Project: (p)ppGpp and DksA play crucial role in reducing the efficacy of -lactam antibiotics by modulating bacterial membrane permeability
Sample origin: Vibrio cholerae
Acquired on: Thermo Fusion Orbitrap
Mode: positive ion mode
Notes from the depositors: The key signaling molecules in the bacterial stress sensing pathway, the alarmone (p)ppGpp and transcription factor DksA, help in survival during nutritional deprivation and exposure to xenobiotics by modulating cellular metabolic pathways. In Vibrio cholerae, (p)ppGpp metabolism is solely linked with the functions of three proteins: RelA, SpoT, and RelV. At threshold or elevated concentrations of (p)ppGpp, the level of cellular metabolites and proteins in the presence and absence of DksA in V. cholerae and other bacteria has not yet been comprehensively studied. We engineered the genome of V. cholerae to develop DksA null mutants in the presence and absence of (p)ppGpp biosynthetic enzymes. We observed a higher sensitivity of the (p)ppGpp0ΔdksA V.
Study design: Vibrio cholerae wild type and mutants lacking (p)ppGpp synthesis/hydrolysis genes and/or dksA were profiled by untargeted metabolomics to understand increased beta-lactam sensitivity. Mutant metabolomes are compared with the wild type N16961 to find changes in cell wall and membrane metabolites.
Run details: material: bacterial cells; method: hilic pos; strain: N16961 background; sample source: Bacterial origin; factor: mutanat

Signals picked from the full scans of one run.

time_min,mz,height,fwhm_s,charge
7.16,416.7419,2.1e4,9,-
7.16,752.5871,2.1e4,9,-
7.16,294.9294,1.9e4,12,-
7.16,852.5432,1.8e4,9,-
7.16,169.0374,1.6e4,14,-
7.16,357.2404,1.1e4,12,-
7.16,329.1725,1.1e4,12,-
7.16,838.6134,1.1e4,7,-
7.16,452.6998,1.0e4,7,-
7.16,343.2246,9.6e3,11,-
7.16,840.6112,9.4e3,7,-
7.16,276.9078,9.4e3,9,-
7.16,453.1676,9.2e3,14,-
7.16,590.6309,8.8e3,9,-
7.16,456.8120,7.8e3,7,-
7.16,658.7030,6.6e3,7,-
7.16,273.1098,6.5e3,9,-
7.16,464.6503,5.9e3,9,-
7.19,298.8136,4.4e4,12,-
7.19,290.8005,1.7e4,7,-
7.19,300.8117,1.5e4,7,-
7.19,372.7462,1.4e4,18,-
7.19,258.8784,9.8e3,9,-
7.22,220.9414,5.7e4,11,-
7.22,204.9276,1.5e4,11,-
7.25,340.8820,4.2e4,7,-
7.28,400.9034,5.6e4,16,-
7.28,164.9301,5.1e4,19,-
7.28,215.1254,4.3e4,23,-
7.28,356.9134,4.3e4,16,-
7.28,564.9095,4.1e4,14,-
7.28,142.9481,4.0e4,21,-
7.31,602.9224,5.7e4,14,-
7.31,791.8985,5.4e4,10,-
7.31,202.9435,5.4e4,16,-
7.31,542.9275,5.2e4,14,-
7.31,706.9331,5.2e4,12,-
7.31,624.9305,5.1e4,14,-
7.31,460.9243,4.6e4,14,-
7.31,709.8956,4.1e4,10,-
7.31,788.9367,4.0e4,10,-
7.31,520.9454,3.8e4,14,-
7.31,522.4301,3.7e4,7,-
7.31,482.9429,3.1e4,10,-
7.31,870.9398,3.0e4,10,-
7.31,892.9222,2.8e4,10,-
7.31,702.8908,2.6e4,10,-
7.31,608.9358,2.6e4,12,-
7.31,270.9124,2.4e4,14,-
7.31,162.9510,2.2e4,14,-
7.34,727.4380,5.4e4,10,2
7.34,645.4345,5.3e4,10,-
7.34,584.9433,5.3e4,10,-
7.34,686.4362,4.9e4,10,-
7.34,630.9175,4.5e4,10,-
7.34,432.9217,4.4e4,14,-
7.34,868.9611,4.4e4,10,-
7.34,719.9288,4.2e4,9,-
7.34,712.9203,4.1e4,10,-
7.34,637.9251,4.1e4,10,-
7.34,567.9487,3.7e4,7,-
7.34,604.4332,3.6e4,10,-
7.34,481.4287,3.2e4,10,-
7.34,492.9425,2.9e4,12,-
7.34,661.9324,2.7e4,7,-
7.34,731.9097,2.7e4,10,-
7.34,952.9428,2.5e4,10,-
7.34,548.9144,2.4e4,10,-
7.34,366.9498,2.1e4,14,-
7.34,497.9257,2.0e4,10,-
7.34,328.9362,2.0e4,14,-
7.34,434.9841,1.7e4,10,-
7.37,502.9401,5.7e4,10,-
7.37,602.4850,5.7e4,7,-
7.37,625.9450,5.5e4,9,-
7.37,842.9350,5.0e4,9,-
7.37,794.9236,4.8e4,10,-
7.37,486.4884,4.7e4,7,-
7.37,410.9571,4.1e4,10,-
7.37,598.9903,3.7e4,9,-
7.37,850.4421,3.7e4,7,-
7.37,502.9714,3.7e4,10,-
7.37,510.9379,3.6e4,10,-
7.37,563.4316,3.5e4,10,-
7.37,914.9043,3.3e4,10,-
7.37,404.9730,3.2e4,9,-
7.37,246.9331,3.1e4,14,-
7.37,469.4481,3.0e4,9,-
7.37,328.9542,3.0e4,10,-
7.37,551.9391,2.9e4,10,-
7.37,555.0002,2.9e4,7,-
7.37,891.4446,2.9e4,7,-
7.37,498.9569,2.8e4,9,-
7.37,236.9335,1.9e4,14,-
7.37,104.9822,1.6e4,14,-
7.40,681.9409,5.7e4,9,-
7.40,830.9524,5.4e4,7,-
7.40,467.1022,5.4e4,14,-
7.40,809.4409,5.0e4,7,2
7.40,255.1568,4.3e4,18,-
